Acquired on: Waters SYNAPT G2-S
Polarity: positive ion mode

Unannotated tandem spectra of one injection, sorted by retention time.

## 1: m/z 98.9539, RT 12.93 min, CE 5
50.0777	18
51.9071	28
56.9351	22
59.9746	39
65.0342	29
69.9996	65
73.0691	22
74.9827	29
78.9264	21
78.9898	100
80.0367	18
86.8927	26

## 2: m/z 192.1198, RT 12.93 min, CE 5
63.9076	29
92.0637	52
110.0748	27
111.0809	28
112.0783	24
151.0703	23
152.0983	31
165.1082	30
192.1176	100

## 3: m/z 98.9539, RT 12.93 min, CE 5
98.0625	100

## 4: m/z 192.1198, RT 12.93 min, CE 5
108.0596	97
133.0946	55
151.0042	52
151.0509	66
151.0945	86
161.0785	100
173.0253	62
175.0797	90
175.0911	52

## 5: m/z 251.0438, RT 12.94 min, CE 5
61.0544	16
111.8734	15
116.1067	20
134.1670	14
137.1250	17
146.0233	27
153.0631	40
165.9997	20
175.0119	21
179.8154	16
183.8264	26
189.0155	13
199.0931	14
212.1615	21
213.7608	13
219.0774	15
224.9681	13
233.0387	14
235.1524	19
236.0661	12
251.0407	100
251.0476	25

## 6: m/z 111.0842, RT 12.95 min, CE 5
55.0519	11
71.9287	18
83.9328	15
96.0608	16
97.8791	12
111.0850	100

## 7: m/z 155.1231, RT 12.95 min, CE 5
85.1115	14
87.0058	12
115.9546	15
155.1235	100

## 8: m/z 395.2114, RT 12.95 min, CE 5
121.9640	83
143.1508	71
195.0583	45
243.1306	43
290.8881	45
297.2871	50
307.0161	36
357.0599	67
375.4449	100
377.2946	76
395.2108	52

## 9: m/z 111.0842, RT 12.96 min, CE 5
69.0376	26
85.0949	17
97.0670	7
100.9511	7
111.0864	100

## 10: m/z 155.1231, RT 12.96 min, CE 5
72.0716	15
72.9296	32
113.0663	12
113.9550	14
115.8794	9
115.9002	9
116.1500	9
124.0687	9
139.0619	9
142.0677	24
155.1235	100

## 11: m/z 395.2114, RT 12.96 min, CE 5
89.0283	73
101.0892	65
121.0606	96
180.8656	92
223.1729	88
225.1081	54
281.8753	69
352.8431	62
354.1995	81
354.2430	65
372.0322	85
378.1512	100
395.2066	77

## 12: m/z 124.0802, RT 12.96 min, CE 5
51.9074	35
51.9118	74
56.9140	35
62.9716	37
69.9798	50
85.0671	65
85.9848	28
96.0473	98
124.0825	100

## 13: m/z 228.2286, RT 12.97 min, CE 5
74.0626	17
118.0333	28
148.0815	13
156.0849	32
159.0601	18
162.0994	24
172.0807	33
187.0887	26
199.0254	52
222.7821	14
228.2268	100

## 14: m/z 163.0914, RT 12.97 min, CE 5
80.0410	73
97.9443	43
98.9549	40
107.0514	34
121.0326	39
122.0645	75
122.9574	100
123.0831	86
124.0804	41

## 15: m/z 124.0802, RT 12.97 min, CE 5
123.0503	17
123.0853	52
123.8761	11
124.0417	30
124.0808	100

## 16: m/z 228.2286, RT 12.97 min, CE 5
189.1098	12
221.7814	18
228.2290	100

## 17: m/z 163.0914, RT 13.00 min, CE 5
80.0406	40
92.0428	19
95.9408	13
97.0680	12
112.0523	13
122.9576	32
123.0618	13
123.0682	25
123.0854	35
124.0390	26
124.0803	18
125.0733	15
154.9820	16
163.0910	100

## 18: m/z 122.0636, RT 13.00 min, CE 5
55.0608	21
60.0746	16
62.9150	14
67.0412	50
71.0523	16
83.9265	15
93.0366	21
98.9528	23
112.9126	30
122.0646	100

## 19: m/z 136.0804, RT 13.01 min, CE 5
93.9657	11
96.9424	13
96.9540	14
98.9527	100
109.0675	18
114.9870	14
119.0549	9
123.0474	20
125.0644	17
136.0771	14

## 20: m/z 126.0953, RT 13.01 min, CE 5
98.9549	17
109.0698	16
126.0955	100

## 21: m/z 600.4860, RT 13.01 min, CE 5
165.0644	60
231.2040	48
279.1562	26
357.2415	23
363.9246	29
369.7383	34
384.8427	29
384.9164	27
408.9848	25
412.8315	29
429.4586	32
464.3362	35
471.4749	39
474.1811	22
475.1242	74
494.9922	30
513.7374	26
521.2721	19
574.3378	39
582.2418	30
598.4252	29
600.4829	100

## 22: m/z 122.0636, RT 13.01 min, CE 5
59.0531	87
94.0566	25
95.0522	60
96.0358	27
122.0658	100

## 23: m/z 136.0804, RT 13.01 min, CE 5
69.0375	38
97.9630	31
98.9537	100
109.0736	33
136.0812	30

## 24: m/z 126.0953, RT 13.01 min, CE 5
69.0376	59
85.0656	100
98.9549	45
100.1172	60
100.9480	76
100.9516	49
107.0502	60
111.0859	38

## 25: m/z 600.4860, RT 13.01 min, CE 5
99.0471	38
178.1089	47
185.0761	72
232.0756	72
257.2494	47
265.1613	65
330.8223	47
404.8571	42
462.1602	50
499.7466	42
500.4730	100
515.8220	38
515.9264	38
552.7414	38
569.3306	38

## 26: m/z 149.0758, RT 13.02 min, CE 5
55.0866	33
68.9505	34
69.9285	87
72.0508	38
80.0390	19
82.0569	46
90.9549	31
94.0444	43
101.0245	25
107.0519	22
108.0732	20
108.1360	39
108.9740	25
109.0674	22
110.9289	36
118.0607	40
123.8370	38
126.9157	34
134.0628	53
134.0692	38
143.1122	19
149.0738	100

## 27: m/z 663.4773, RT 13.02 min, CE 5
162.9481	20
327.1078	34
334.3903	40
368.2494	22
370.1628	26
382.7829	35
413.7176	20
448.5118	62
462.5062	49
469.7342	100
491.2997	23
502.6909	27
553.3470	22
566.4573	45
576.0991	98
579.6098	36
580.8113	38
594.8378	30
607.4088	42
607.4301	36
632.5569	25
663.4743	74

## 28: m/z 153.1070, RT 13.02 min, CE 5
99.0598	19
107.0971	32
127.1005	18
153.1071	100

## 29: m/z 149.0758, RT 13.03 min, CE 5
52.0683	13
68.0424	13
93.0281	12
95.0661	24
108.0473	23
111.0715	24
122.0643	15
136.0777	14
149.0750	100

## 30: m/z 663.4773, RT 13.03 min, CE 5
112.9570	22
142.9508	13
212.0657	11
286.8199	9
311.2900	11
355.0286	9
378.8834	56
408.3632	8
438.3815	12
492.1856	10
495.2684	26
495.2819	19
510.3840	28
550.8932	12
551.3461	26
558.3506	13
559.9425	11
571.8286	28
607.4199	42
608.4174	19
625.4564	9
663.4775	100

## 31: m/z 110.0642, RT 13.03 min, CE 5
81.0158	11
91.1050	15
95.0500	12
98.0976	21
104.1013	10
110.0638	100
110.0672	38

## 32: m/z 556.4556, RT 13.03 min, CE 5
177.1059	23
226.8392	19
289.9168	43
307.9787	33
329.7976	41
346.1822	34
356.3995	24
361.3098	20
410.7318	49
441.1816	23
457.5564	34
471.1384	32
472.3409	28
479.8500	28
487.3358	41
490.5188	33
499.5494	32
517.4381	26
517.7128	100
524.9696	57
556.4529	62
556.4608	28

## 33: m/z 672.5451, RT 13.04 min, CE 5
228.1376	20
229.8202	43
269.1831	66
300.9121	100
411.8503	47
429.4170	59
430.0876	44
481.0026	20
510.5300	52
515.0876	19
517.5941	27
561.9510	33
576.1061	27
578.1600	24
581.6014	51
612.8387	27
629.2110	34
637.4827	24
657.5940	19
672.5380	72

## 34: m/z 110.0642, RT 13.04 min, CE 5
68.4941	69
95.4917	100
102.9488	80
110.0651	51

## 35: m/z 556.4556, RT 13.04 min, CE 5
89.0534	35
158.0617	48
171.9693	31
188.9397	37
263.9426	31
311.2823	81
355.2860	50
412.3268	27
477.0213	35
489.9816	24
510.2204	58
511.9949	100
539.7570	24
551.4950	47
554.4196	23
556.4594	29

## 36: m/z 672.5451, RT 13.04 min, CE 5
173.1475	20
329.3768	36
337.0933	100
345.1254	53
347.2613	34
348.2844	18
386.1021	22
387.0944	15
408.7662	17
428.3119	19
591.7180	41
629.3449	41
652.8615	24
658.6747	27
672.5480	30

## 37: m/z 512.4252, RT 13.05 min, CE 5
144.0269	23
156.8722	100
198.9944	39
216.8330	64
238.8840	30
267.3058	44
302.3777	31
303.0619	92
305.2578	71
372.3975	25
389.4417	28
401.1807	71
430.7229	82
447.3830	48
450.9125	46
451.3653	33
459.8770	84
495.4058	57
497.3358	25
503.0140	28
505.3809	74
512.4252	31

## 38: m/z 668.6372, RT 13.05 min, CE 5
91.1143	40
164.0300	22
283.2602	42
284.2617	34
311.2876	23
315.7329	26
336.3883	25
351.3602	23
361.9763	26
366.3126	49
434.3999	43
502.5490	29
523.4832	45
528.3100	34
559.7303	45
567.1157	22
572.1949	32
587.2880	23
660.3813	38
660.5115	100
668.6358	54

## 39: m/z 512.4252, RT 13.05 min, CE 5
130.8536	30
191.8862	23
221.1351	26
236.0901	21
269.1814	44
269.2283	35
278.0396	29
327.2059	23
344.2741	30
361.1998	24
402.7445	44
495.3942	99
495.4075	76
512.4325	100

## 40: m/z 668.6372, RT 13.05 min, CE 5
77.0630	20
155.8942	11
177.1057	21
199.1610	8
225.1491	12
283.2567	11
312.2934	8
395.3212	8
397.3035	6
522.1962	6
527.3588	14
568.3592	24
648.1559	28
668.6306	100
668.6434	44

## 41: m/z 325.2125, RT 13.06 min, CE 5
56.0585	41
65.9316	35
68.0676	81
68.9921	31
70.0749	38
84.0717	31
109.8653	35
131.0562	33
161.8191	30
169.1748	49
176.0185	34
181.8386	31
195.9599	42
196.1612	29
199.2044	31
219.2035	32
230.9748	63
237.7479	62
247.8764	89
262.3299	35
293.1896	34
325.2145	100

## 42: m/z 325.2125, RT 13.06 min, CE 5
95.0426	19
212.1230	50
214.8860	26
218.1365	68
226.2076	49
232.2715	20
243.9849	24
256.1294	20
262.7231	43
285.9757	30
287.0805	54
325.2155	100

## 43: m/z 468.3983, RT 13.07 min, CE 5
82.9791	69
214.9238	43
227.9618	90
251.7636	38
266.9658	34
276.7249	32
283.1729	37
310.8583	47
337.0892	43
351.3427	40
372.0459	83
372.4575	44
378.1661	40
383.8138	36
418.8347	38
419.9593	39
451.3678	40
451.3790	48
456.0323	49
460.8469	34
465.7355	34
468.4036	100

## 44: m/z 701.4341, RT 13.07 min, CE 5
111.0005	53
128.9057	49
153.8482	46
242.9786	64
260.0257	51
278.1337	60
343.3419	55
373.4576	64
378.7399	49
428.5233	97
485.1219	53
513.8171	80
532.1249	64
584.2663	55
592.9414	100
612.7811	82
624.5616	60
656.8577	55
662.7696	69
672.3812	75
684.2728	77
701.4301	100

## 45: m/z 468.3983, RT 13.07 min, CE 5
74.0864	11
133.0781	9
151.1401	8
189.0700	15
248.9967	10
283.1674	11
318.8864	12
397.1860	10
400.0908	8
403.2304	9
424.3873	8
434.5064	15
437.1834	7
438.1086	8
445.7238	13
451.3655	20
451.3961	10
468.3929	100

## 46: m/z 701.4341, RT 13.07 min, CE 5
120.1061	22
141.1569	22
155.8092	37
227.0132	29
249.7486	22
362.7029	29
413.8576	37
420.8558	50
517.9310	28
597.3956	26
620.0170	21
651.3375	26
697.7229	25
701.4294	100

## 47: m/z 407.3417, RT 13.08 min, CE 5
103.0753	70
110.8737	43
139.0251	52
156.0230	79
158.9129	46
171.0033	59
175.8746	52
177.1175	43
186.7868	38
202.1425	80
216.9538	39
228.0080	39
240.7869	100
255.8181	44
288.9928	66
352.8067	39
354.3042	89
362.4245	38
368.2083	44
399.6859	39
401.7070	52
407.3428	57

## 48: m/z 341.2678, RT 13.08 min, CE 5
95.0757	41
126.0382	42
147.1096	21
165.8636	31
173.0929	23
187.0373	31
189.0971	23
242.1244	35
269.0278	40
272.9456	53
324.3033	41
325.0594	18
341.2667	100

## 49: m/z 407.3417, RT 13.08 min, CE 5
70.9908	19
71.0626	23
206.9730	16
257.0432	20
281.9260	15
340.9890	22
378.2126	25
407.3473	100

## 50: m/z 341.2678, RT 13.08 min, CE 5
149.0622	21
217.8062	55
228.0237	19
254.8661	22
298.1564	40
300.2301	43
306.3008	32
325.1801	18
341.2639	100

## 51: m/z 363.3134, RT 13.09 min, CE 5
71.0767	23
89.0506	16
101.9084	31
115.0310	13
128.9985	13
189.8766	13
245.9109	11
257.9824	16
265.0651	11
265.2393	17
268.9314	11
268.9665	14
279.9920	16
283.9558	12
285.7494	24
290.0708	19
307.8769	12
316.9736	19
322.2283	14
328.9764	13
345.0124	12
363.3146	100

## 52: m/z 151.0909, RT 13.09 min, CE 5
72.9562	51
86.0514	37
109.0515	45
112.0783	32
132.0520	89
151.0921	100

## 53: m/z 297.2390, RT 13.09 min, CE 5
124.9100	9
135.0826	11
136.0271	11
172.0874	28
195.1418	9
203.0867	17
215.7482	11
220.0892	10
221.2410	9
244.1150	11
247.1038	10
257.8878	17
279.2570	11
283.0553	25
290.2518	13
293.8956	11
297.2389	100

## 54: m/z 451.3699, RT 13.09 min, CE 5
178.1107	48
194.2285	59
209.0797	67
257.2438	100
277.9987	52
292.1876	37
299.2309	33
364.0312	37
411.8682	46
412.8658	39
432.2625	83
438.4592	50
451.3636	83

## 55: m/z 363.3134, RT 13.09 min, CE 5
89.0513	25
135.1003	11
181.1124	8
192.9650	7
196.0761	18
196.1232	13
345.2780	7
350.1486	7
360.3264	18
363.3116	100

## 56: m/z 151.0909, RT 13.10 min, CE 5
111.0706	31
111.0851	42
123.0465	35
138.0612	64
151.0948	100

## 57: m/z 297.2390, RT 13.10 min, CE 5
116.9003	9
155.0816	9
167.0882	6
184.8860	9
223.0945	14
240.8813	10
250.2675	7
283.2685	8
297.2389	100

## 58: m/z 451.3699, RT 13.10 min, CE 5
255.9615	40
269.1435	20
290.7957	23
353.1335	100
382.8773	19

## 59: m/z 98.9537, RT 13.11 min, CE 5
60.9032	67
75.9912	40
76.0330	35
76.0895	100
86.1111	27
89.0354	57
90.8673	32

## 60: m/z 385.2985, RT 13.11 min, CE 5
102.9161	5
129.9899	5
149.1366	5
192.1388	9
229.9237	9
251.9178	8
270.2448	6
273.8060	14
275.7114	8
304.6706	8
311.8785	4
328.2453	4
339.4017	15
344.3085	4
373.3353	10
378.1104	7
385.2972	100
